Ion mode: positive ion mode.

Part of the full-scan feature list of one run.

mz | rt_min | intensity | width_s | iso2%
741.892 | 17.67 | 1.8e1 | 6 | -
616.578 | 17.67 | 3.6e1 | 9 | -
710.678 | 17.67 | 1.7e1 | 4 | -
598.846 | 17.67 | 1.3e1 | 4 | -
242.931 | 17.67 | 1.3e1 | 3 | -
601.571 | 17.67 | 1.3e1 | 6 | -
500.519 | 17.67 | 1.0e1 | 4 | -
660.635 | 17.68 | 4.4e1 | 4 | -
588.554 | 17.68 | 3.8e1 | 21 | -
609.456 | 17.68 | 3.7e1 | 7 | -
605.569 | 17.68 | 3.3e1 | 5 | -
559.504 | 17.68 | 2.1e1 | 4 | -
575.550 | 17.68 | 1.9e1 | 6 | -
499.899 | 17.68 | 1.0e1 | 4 | -
734.800 | 17.69 | 4.1e1 | 4 | -
129.993 | 17.69 | 3.7e1 | 5 | -
579.576 | 17.69 | 2.3e1 | 4 | -
766.732 | 17.69 | 1.4e1 | 4 | -
497.490 | 17.69 | 1.1e1 | 5 | -
672.635 | 17.70 | 3.5e1 | 3 | -
581.587 | 17.70 | 2.9e1 | 5 | -
741.863 | 17.70 | 2.5e1 | 3 | -
331.210 | 17.70 | 1.2e1 | 6 | -
659.633 | 17.71 | 2.9e1 | 7 | -
520.488 | 17.71 | 2.5e1 | 3 | -
507.479 | 17.71 | 1.6e1 | 6 | -
712.890 | 17.71 | 1.0e1 | 5 | -
526.542 | 17.72 | 3.1e1 | 5 | -
506.469 | 17.72 | 2.1e1 | 6 | -
326.886 | 17.72 | 2.0e1 | 5 | -
639.634 | 17.72 | 1.8e1 | 4 | -
469.931 | 17.72 | 4.2e1 | 4 | -
598.642 | 17.72 | 2.5e1 | 5 | -
584.516 | 17.72 | 1.6e1 | 3 | -
667.671 | 17.72 | 1.4e1 | 4 | -
909.775 | 17.72 | 1.2e1 | 7 | -
664.665 | 17.73 | 4.2e1 | 16 | -
602.567 | 17.73 | 3.7e1 | 6 | -
635.629 | 17.73 | 3.3e1 | 11 | -
525.519 | 17.73 | 2.5e1 | 5 | -
589.550 | 17.73 | 2.5e1 | 4 | -
518.477 | 17.73 | 1.6e1 | 4 | -
462.851 | 17.73 | 1.5e1 | 5 | -
529.439 | 17.73 | 1.4e1 | 5 | -
652.669 | 17.74 | 4.5e1 | 7 | -
644.613 | 17.74 | 3.8e1 | 4 | -
649.655 | 17.74 | 2.9e1 | 3 | -
508.482 | 17.74 | 2.8e1 | 3 | -
512.512 | 17.74 | 2.7e1 | 3 | -
521.486 | 17.74 | 2.1e1 | 7 | -
732.742 | 17.74 | 1.9e1 | 6 | -
643.607 | 17.74 | 1.8e1 | 8 | -
703.684 | 17.74 | 1.7e1 | 6 | -
581.576 | 17.75 | 3.5e1 | 5 | -
609.619 | 17.75 | 2.8e1 | 6 | -
583.607 | 17.75 | 2.3e1 | 6 | -
547.495 | 17.75 | 2.1e1 | 4 | -
490.446 | 17.75 | 1.0e1 | 5 | -
548.521 | 17.76 | 4.2e1 | 6 | -
565.548 | 17.76 | 3.4e1 | 6 | -
593.592 | 17.76 | 2.9e1 | 8 | -
551.529 | 17.76 | 2.4e1 | 5 | -
563.537 | 17.76 | 2.1e1 | 5 | -
338.347 | 17.77 | 4.2e1 | 4 | -
614.551 | 17.77 | 3.3e1 | 5 | -
694.698 | 17.77 | 2.5e1 | 4 | -
514.525 | 17.77 | 1.6e1 | 4 | -
604.583 | 17.78 | 4.5e1 | 7 | -
690.691 | 17.78 | 3.4e1 | 5 | -
611.627 | 17.78 | 2.4e1 | 5 | -
556.579 | 17.78 | 1.5e1 | 6 | -
641.600 | 17.78 | 1.3e1 | 4 | -
470.472 | 17.78 | 1.0e1 | 6 | -
522.501 | 17.78 | 2.7e1 | 4 | -
629.579 | 17.78 | 1.8e1 | 3 | -
197.980 | 17.79 | 1.5e1 | 6 | -
625.647 | 17.82 | 2.3e1 | 3 | -
139.929 | 17.83 | 3.1e1 | 3 | -
520.735 | 17.83 | 3.0e1 | 4 | -
606.674 | 17.83 | 2.5e1 | 2 | -
195.994 | 17.84 | 2.7e1 | 3 | -
455.748 | 17.85 | 2.2e1 | 4 | -
414.753 | 17.86 | 1.4e1 | 3 | -
463.704 | 17.88 | 1.8e1 | 4 | -
145.934 | 17.88 | 3.1e1 | 4 | -
122.968 | 17.89 | 1.2e1 | 6 | -
359.802 | 17.90 | 1.9e1 | 5 | -
110.974 | 17.90 | 8.6e0 | 5 | -
110.522 | 17.91 | 3.8e1 | 16 | -
176.975 | 17.91 | 1.1e1 | 5 | -
163.994 | 17.92 | 2.7e1 | 7 | -
131.977 | 17.92 | 2.3e1 | 14 | -
127.457 | 17.92 | 1.6e1 | 11 | -
271.904 | 17.93 | 2.5e1 | 3 | -
112.962 | 17.94 | 3.9e1 | 8 | -
144.987 | 17.94 | 3.4e1 | 11 | -
109.023 | 17.94 | 2.0e1 | 15 | -
148.473 | 17.94 | 1.3e1 | 9 | -
111.521 | 17.94 | 1.2e1 | 8 | -
137.992 | 17.94 | 3.0e1 | 10 | -
146.983 | 17.94 | 2.7e1 | 10 | -
170.985 | 17.94 | 1.3e1 | 4 | -
597.655 | 17.95 | 2.3e1 | 4 | -
117.936 | 17.95 | 2.2e1 | 7 | -
180.992 | 17.95 | 2.2e1 | 6 | -
302.905 | 17.95 | 1.5e1 | 5 | -
297.904 | 17.95 | 1.4e1 | 5 | -
236.941 | 17.95 | 9.3e0 | 5 | -
153.006 | 17.96 | 2.1e1 | 6 | -
507.732 | 17.96 | 1.1e1 | 7 | -
104.959 | 17.96 | 6.1e0 | 3 | -
290.884 | 17.96 | 5.8e0 | 4 | -
156.975 | 17.97 | 3.5e1 | 8 | -
171.998 | 17.99 | 4.3e1 | 8 | -
256.896 | 17.99 | 3.3e1 | 3 | -
185.927 | 17.99 | 1.8e1 | 4 | -
595.650 | 17.99 | 1.4e1 | 5 | -
480.725 | 17.99 | 3.8e1 | 2 | -
276.899 | 17.99 | 3.0e1 | 12 | -
202.012 | 17.99 | 1.8e1 | 6 | -
117.960 | 17.99 | 1.1e1 | 3 | -
454.784 | 17.99 | 1.1e1 | 7 | -
136.465 | 18.00 | 1.3e1 | 6 | -
642.653 | 18.00 | 1.1e1 | 3 | -
318.796 | 18.01 | 4.1e1 | 11 | -
244.878 | 18.01 | 3.4e1 | 5 | -
494.815 | 18.01 | 3.2e1 | 6 | -
277.870 | 18.01 | 1.3e1 | 4 | -
103.960 | 18.01 | 1.2e1 | 6 | -
100.015 | 18.01 | 1.2e1 | 5 | -
299.909 | 18.02 | 3.6e1 | 6 | -
361.799 | 18.02 | 2.5e1 | 9 | -
300.900 | 18.02 | 2.3e1 | 5 | -
512.827 | 18.02 | 2.2e1 | 3 | -
141.000 | 18.02 | 2.1e1 | 5 | -
286.907 | 18.02 | 1.3e1 | 5 | -
100.933 | 18.02 | 8.1e0 | 9 | -
367.794 | 18.02 | 7.1e0 | 2 | -
112.964 | 18.03 | 4.2e1 | 9 | -
509.723 | 18.03 | 3.3e1 | 3 | -
126.961 | 18.03 | 2.0e1 | 5 | -
223.988 | 18.03 | 1.3e1 | 3 | -
410.788 | 18.04 | 1.6e1 | 8 | -
294.860 | 18.04 | 1.3e1 | 4 | -
332.799 | 18.04 | 7.1e0 | 3 | -
185.920 | 18.05 | 1.4e1 | 5 | -
125.964 | 18.05 | 1.2e1 | 4 | -
102.952 | 18.05 | 6.1e0 | 6 | -
373.834 | 18.05 | 5.1e0 | 5 | -
285.894 | 18.05 | 2.8e1 | 7 | -
140.961 | 18.05 | 2.6e1 | 13 | -
129.958 | 18.05 | 1.7e1 | 6 | -
455.774 | 18.05 | 1.1e1 | 5 | -
112.961 | 18.06 | 3.2e1 | 5 | -
149.958 | 18.07 | 3.9e1 | 9 | -
113.880 | 18.07 | 6.0e0 | 4 | -
275.901 | 18.08 | 4.5e1 | 6 | -
480.721 | 18.08 | 2.8e1 | 6 | -
130.015 | 18.08 | 5.1e0 | 6 | -
156.007 | 18.09 | 3.2e1 | 4 | -
334.874 | 18.09 | 2.4e1 | 5 | -
238.378 | 18.09 | 1.1e1 | 2 | -
260.881 | 18.10 | 2.0e1 | 7 | -
528.693 | 18.10 | 7.1e0 | 3 | -
193.926 | 18.10 | 2.6e1 | 5 | -
217.862 | 18.10 | 1.2e1 | 4 | -
464.745 | 18.10 | 7.4e0 | 4 | -
311.851 | 18.10 | 5.1e0 | 4 | -
481.739 | 18.11 | 1.6e1 | 4 | -
169.988 | 18.11 | 1.5e1 | 4 | -
218.873 | 18.11 | 1.5e1 | 8 | -
129.960 | 18.11 | 1.3e1 | 3 | -
318.948 | 18.11 | 1.2e1 | 6 | -
225.894 | 18.11 | 6.1e0 | 5 | -
264.872 | 18.12 | 1.6e1 | 5 | -
318.803 | 18.13 | 3.6e1 | 6 | -
137.983 | 18.13 | 1.2e1 | 4 | -
156.013 | 18.15 | 2.3e1 | 8 | -
111.521 | 18.15 | 7.1e0 | 4 | -
480.724 | 18.16 | 2.6e1 | 6 | -
263.869 | 18.16 | 3.2e1 | 5 | -
131.974 | 18.16 | 1.9e1 | 8 | -
300.899 | 18.16 | 1.2e1 | 5 | -
109.027 | 18.16 | 6.1e0 | 8 | -
185.988 | 18.18 | 4.1e1 | 14 | -
318.797 | 18.18 | 2.9e1 | 4 | -
414.748 | 18.18 | 2.0e1 | 5 | -
156.970 | 18.18 | 1.8e1 | 4 | -
187.960 | 18.18 | 6.1e0 | 2 | -
102.948 | 18.18 | 5.1e0 | 4 | -
512.824 | 18.19 | 1.5e1 | 5 | -
334.784 | 18.19 | 5.1e0 | 4 | -
107.075 | 18.20 | 7.5e0 | 8 | -
242.887 | 18.20 | 7.1e0 | 6 | -
102.095 | 18.21 | 1.8e1 | 13 | -
165.447 | 18.21 | 1.1e1 | 4 | -
263.872 | 18.22 | 3.1e1 | 11 | -
364.796 | 18.22 | 8.1e0 | 4 | -
129.952 | 18.22 | 6.1e0 | 5 | -
305.915 | 18.23 | 2.2e1 | 3 | -
275.888 | 18.23 | 1.9e1 | 4 | -
261.886 | 18.23 | 1.2e1 | 5 | -
330.808 | 18.24 | 9.1e0 | 5 | -
241.889 | 18.25 | 2.5e1 | 5 | -
184.989 | 18.25 | 1.8e1 | 7 | -
141.002 | 18.26 | 8.1e0 | 4 | -
235.875 | 18.27 | 1.3e1 | 7 | -
259.898 | 18.28 | 2.2e1 | 4 | -
156.014 | 18.28 | 2.2e1 | 4 | -
125.979 | 18.28 | 8.1e0 | 4 | -
108.964 | 18.29 | 8.1e0 | 5 | -
316.802 | 18.29 | 5.1e0 | 5 | -
129.962 | 18.32 | 1.1e1 | 4 | -
302.905 | 18.32 | 6.1e0 | 11 | -
303.890 | 18.34 | 2.1e1 | 3 | -
285.904 | 18.34 | 8.1e0 | 4 | -
186.961 | 18.35 | 4.5e1 | 6 | -
300.891 | 18.35 | 5.1e0 | 5 | -
143.963 | 18.38 | 4.4e1 | 51 | -
149.955 | 18.38 | 1.5e1 | 5 | -
193.926 | 18.39 | 2.2e1 | 7 | -
304.894 | 18.41 | 1.5e1 | 4 | -
259.897 | 18.41 | 1.1e1 | 4 | -
287.894 | 18.42 | 2.2e1 | 8 | -
131.978 | 18.42 | 7.5e0 | 4 | -
182.983 | 18.43 | 4.5e1 | 3 | -
117.939 | 18.44 | 2.8e1 | 6 | -
276.900 | 18.44 | 1.1e1 | 6 | -
111.978 | 18.47 | 2.5e1 | 8 | -
100.933 | 18.47 | 1.4e1 | 13 | -
151.952 | 18.48 | 6.1e0 | 5 | -
160.986 | 18.49 | 1.8e1 | 5 | -
127.970 | 18.49 | 5.1e0 | 4 | -
111.021 | 18.50 | 8.0e0 | 8 | -
128.953 | 18.51 | 4.5e1 | 6 | -
263.867 | 18.51 | 2.1e1 | 4 | -
408.795 | 18.51 | 1.9e1 | 5 | -
114.965 | 18.52 | 2.4e1 | 4 | -
102.097 | 18.52 | 1.6e1 | 6 | -
271.899 | 18.52 | 5.1e0 | 3 | -
140.962 | 18.53 | 9.1e0 | 5 | -
137.964 | 18.53 | 8.8e0 | 5 | -
159.973 | 18.54 | 3.4e1 | 5 | -
110.016 | 18.54 | 5.1e0 | 4 | -
116.950 | 18.55 | 8.1e0 | 4 | -
117.970 | 18.55 | 7.5e0 | 6 | -
246.869 | 18.56 | 3.6e1 | 4 | -
115.964 | 18.57 | 1.0e1 | 4 | -
163.942 | 18.57 | 9.1e0 | 3 | -
114.971 | 18.60 | 2.1e1 | 2 | -
156.007 | 18.61 | 7.5e0 | 4 | -
107.954 | 18.63 | 1.4e1 | 6 | -
453.804 | 18.63 | 7.1e0 | 4 | -
100.934 | 18.65 | 1.4e1 | 12 | -
135.947 | 18.65 | 2.8e1 | 19 | -
140.995 | 18.65 | 8.8e0 | 5 | -
141.008 | 18.66 | 6.1e0 | 5 | -
102.950 | 18.67 | 5.4e0 | 10 | -
107.957 | 18.68 | 1.4e1 | 6 | -
146.946 | 18.69 | 1.7e1 | 8 | -
163.946 | 18.69 | 1.3e1 | 10 | -
117.939 | 18.71 | 3.6e1 | 12 | -
246.868 | 18.71 | 3.1e1 | 5 | -
259.872 | 18.71 | 9.9e0 | 5 | -
146.939 | 18.71 | 2.2e1 | 9 | -
131.930 | 18.73 | 6.1e0 | 6 | -
116.951 | 18.73 | 6.1e0 | 5 | -
112.969 | 18.76 | 8.2e0 | 3 | -
128.952 | 18.77 | 3.4e1 | 6 | -
160.994 | 18.77 | 1.9e1 | 10 | -
135.951 | 18.79 | 4.2e1 | 13 | -
159.971 | 18.79 | 2.5e1 | 9 | -
102.954 | 18.79 | 5.1e0 | 6 | -
155.006 | 18.80 | 3.5e1 | 11 | -
117.938 | 18.81 | 3.3e1 | 13 | -
163.950 | 18.82 | 1.5e1 | 7 | -
140.960 | 18.82 | 9.1e0 | 4 | -
186.958 | 18.83 | 2.1e1 | 3 | -
102.095 | 18.85 | 2.1e1 | 14 | -
160.995 | 18.86 | 2.1e1 | 3 | -
201.010 | 18.87 | 1.4e1 | 5 | -
101.969 | 18.87 | 9.1e0 | 2 | -
304.895 | 18.87 | 5.1e0 | 3 | -
100.938 | 18.89 | 1.9e1 | 4 | -
163.944 | 18.89 | 1.4e1 | 9 | -
139.968 | 18.90 | 3.1e1 | 12 | -
258.889 | 18.90 | 2.4e1 | 9 | -
185.984 | 18.91 | 1.9e1 | 8 | -
100.932 | 18.91 | 1.3e1 | 7 | -
471.781 | 18.91 | 6.1e0 | 3 | -
297.086 | 18.91 | 5.1e0 | 4 | -
146.943 | 18.92 | 1.9e1 | 9 | -
149.961 | 18.92 | 1.2e1 | 6 | -
130.970 | 18.93 | 3.0e1 | 12 | -
136.952 | 18.94 | 5.1e0 | 4 | -
142.966 | 18.95 | 4.1e1 | 6 | -
145.934 | 18.96 | 2.8e1 | 7 | -
114.970 | 18.97 | 1.7e1 | 4 | -
117.942 | 18.98 | 3.4e1 | 5 | -
102.091 | 18.98 | 1.5e1 | 4 | -
135.950 | 18.99 | 3.9e1 | 8 | -
160.992 | 18.99 | 2.0e1 | 4 | -
107.955 | 19.01 | 2.0e1 | 6 | -
143.966 | 19.03 | 3.6e1 | 19 | -
155.008 | 19.05 | 2.2e1 | 9 | -
149.953 | 19.05 | 8.1e0 | 6 | -
142.969 | 19.06 | 2.8e1 | 11 | -
201.015 | 19.06 | 1.7e1 | 8 | -
107.073 | 19.07 | 8.1e0 | 4 | -
114.964 | 19.08 | 1.0e1 | 4 | -
130.974 | 19.09 | 2.1e1 | 5 | -
163.942 | 19.09 | 2.1e1 | 8 | -
160.990 | 19.09 | 1.7e1 | 3 | -
235.875 | 19.09 | 8.1e0 | 4 | -
147.958 | 19.12 | 6.1e0 | 4 | -
107.955 | 19.13 | 1.8e1 | 8 | -
145.937 | 19.14 | 4.0e1 | 5 | -
155.005 | 19.14 | 2.7e1 | 5 | -
258.891 | 19.14 | 1.7e1 | 2 | -
149.952 | 19.15 | 5.1e0 | 2 | -
186.960 | 19.17 | 2.5e1 | 4 | -
114.974 | 19.18 | 1.2e1 | 3 | -
160.997 | 19.19 | 2.0e1 | 3 | -
130.969 | 19.20 | 1.7e1 | 3 | -
156.966 | 19.22 | 6.1e0 | 5 | -
145.935 | 19.23 | 3.4e1 | 4 | -
155.013 | 19.24 | 1.9e1 | 3 | -
139.972 | 19.25 | 2.5e1 | 3 | -
146.943 | 19.25 | 1.8e1 | 6 | -
115.965 | 19.25 | 5.1e0 | 3 | -
149.954 | 19.25 | 6.1e0 | 4 | -
142.969 | 19.27 | 2.8e1 | 4 | -
263.881 | 19.27 | 1.0e1 | 8 | -
146.947 | 19.29 | 1.6e1 | 3 | -
186.956 | 19.30 | 1.9e1 | 3 | -
146.939 | 19.30 | 1.5e1 | 10 | -
142.965 | 19.31 | 2.4e1 | 6 | -
195.915 | 19.31 | 8.1e0 | 4 | -
128.040 | 19.31 | 5.1e0 | 4 | -
136.954 | 19.31 | 5.1e0 | 5 | -
145.938 | 19.32 | 3.6e1 | 4 | -
100.934 | 19.33 | 1.5e1 | 18 | -
107.958 | 19.34 | 1.5e1 | 4 | -
126.965 | 19.34 | 5.1e0 | 5 | -
160.993 | 19.35 | 2.1e1 | 4 | -
139.965 | 19.35 | 2.0e1 | 9 | -
156.007 | 19.35 | 9.1e0 | 2 | -
163.944 | 19.36 | 1.9e1 | 5 | -
101.970 | 19.36 | 8.1e0 | 7 | -
163.947 | 19.42 | 1.8e1 | 4 | -
246.870 | 19.42 | 9.1e0 | 4 | -
139.025 | 19.42 | 5.1e0 | 4 | -
262.868 | 19.44 | 9.7e0 | 4 | -
